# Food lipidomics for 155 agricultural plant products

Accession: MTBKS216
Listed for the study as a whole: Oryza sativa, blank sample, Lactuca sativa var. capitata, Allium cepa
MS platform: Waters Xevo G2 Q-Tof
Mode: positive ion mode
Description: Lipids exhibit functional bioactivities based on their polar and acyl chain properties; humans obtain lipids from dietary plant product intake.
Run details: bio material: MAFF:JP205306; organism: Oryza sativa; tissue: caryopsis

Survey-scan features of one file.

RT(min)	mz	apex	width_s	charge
10.60	195.1201	8.4e2	5	-
10.62	949.8955	1.5e3	9	-
10.62	1050.9477	9.6e2	9	-
10.62	1156.0304	7.1e2	5	-
10.64	950.8861	7.7e2	12	-
10.65	1005.9198	1.6e3	4	-
10.65	149.9297	1.3e3	9	-
10.65	195.1300	8.3e2	8	-
10.65	139.0748	6.5e2	5	-
10.66	169.0903	7.2e2	9	-
10.68	1004.9199	1.3e3	5	-
10.68	1010.9041	1.1e3	6	1
10.68	938.9051	8.9e2	6	-
10.69	1076.9497	1.0e3	7	-
10.69	961.0356	6.9e2	11	1
10.69	1052.9674	6.6e2	6	-
10.71	327.0758	7.0e2	12	-
10.71	187.1306	6.8e2	9	-
10.73	102.0920	6.3e2	5	-
10.73	1034.9256	6.2e2	4	-
10.73	1091.9923	6.0e2	12	-
10.73	1030.9065	6.0e2	7	1
10.74	1031.9375	1.1e3	5	-
10.74	1017.9434	7.9e2	12	-
10.75	900.7977	7.1e2	34	-
10.75	1004.9575	6.5e2	7	-
10.76	1017.9145	8.2e2	5	-
10.76	1091.0033	8.1e2	3	-
10.77	1077.9530	8.4e2	3	-
10.79	1030.9479	1.5e3	6	-
10.79	961.6612	6.7e2	5	-
10.80	961.7580	1.3e3	4	-
10.81	1012.9259	7.7e2	6	-
10.83	399.3442	1.3e3	5	-
10.83	1031.9231	1.2e3	7	-
10.83	211.1331	6.7e2	19	-
10.84	193.1449	1.1e3	22	-
10.84	199.1687	7.1e2	7	-
10.84	1057.9723	6.7e2	4	-
10.86	1014.9405	1.7e3	8	-
10.86	1057.9256	9.8e2	8	-
10.86	987.7253	9.2e2	5	-
10.86	1102.9756	8.8e2	8	-
10.86	922.8574	8.0e2	9	-
10.86	155.1086	6.7e2	8	-
10.86	167.1061	6.0e2	12	-
10.87	1014.9585	8.6e2	6	-
10.88	922.8771	1.7e3	6	-
10.88	950.8757	1.6e3	3	-
10.88	1000.9189	1.3e3	15	-
10.88	1056.9485	1.2e3	6	1
10.88	1016.9110	8.1e2	11	-
10.90	968.8501	6.3e2	7	-
10.91	338.3451	8.8e2	4	-
10.91	477.3666	7.3e2	9	-
10.92	169.0842	1.1e3	8	-
10.92	923.8882	9.7e2	9	-
10.92	1002.9145	7.5e2	3	-
10.93	444.4097	8.3e2	6	-
10.93	371.3197	7.2e2	10	-
10.94	953.8553	7.8e2	4	1
10.95	213.1510	6.9e2	3	-
10.96	190.9591	1.7e3	11	-
10.96	874.7914	9.8e2	5	-
10.96	427.3804	1.6e3	4	1
10.96	151.0970	1.0e3	13	-
10.96	195.1254	7.3e2	9	-
10.97	979.8612	1.5e3	7	-
10.97	420.3174	1.4e3	13	-
10.97	876.8012	1.1e3	5	-
10.97	399.3507	9.3e2	7	-
10.97	1027.9519	8.0e2	5	-
10.97	413.2663	8.0e2	10	-
10.97	996.8331	7.3e2	3	-
10.97	1039.9396	6.7e2	6	1
10.97	1126.0519	6.5e2	5	-
10.97	156.1116	6.3e2	5	-
10.97	101.0609	6.1e2	6	-
10.99	1017.8480	1.1e3	4	-
11.00	1018.8882	8.8e2	8	-
11.02	1053.9488	1.3e3	5	-
11.02	1034.8605	8.3e2	6	-
11.02	995.8309	6.2e2	5	-
11.03	1054.9704	8.8e2	6	-
11.03	102.0896	6.2e2	5	-
11.05	1125.0562	7.8e2	7	-
11.05	444.3998	7.2e2	6	-
11.05	1017.9162	1.4e3	3	-
11.05	420.3078	1.1e3	4	-
11.05	1002.9077	9.6e2	4	-
11.05	309.2267	7.3e2	4	-
11.05	117.0888	6.4e2	8	-
11.06	399.3444	1.3e3	11	-
11.07	420.3255	1.6e3	3	1
11.07	139.0478	6.1e2	4	-
11.07	980.8753	1.4e3	2	-
11.07	1016.9465	9.6e2	8	-
11.07	183.1022	8.1e2	14	-
11.07	226.1813	6.8e2	3	-
11.07	169.0835	6.8e2	2	-
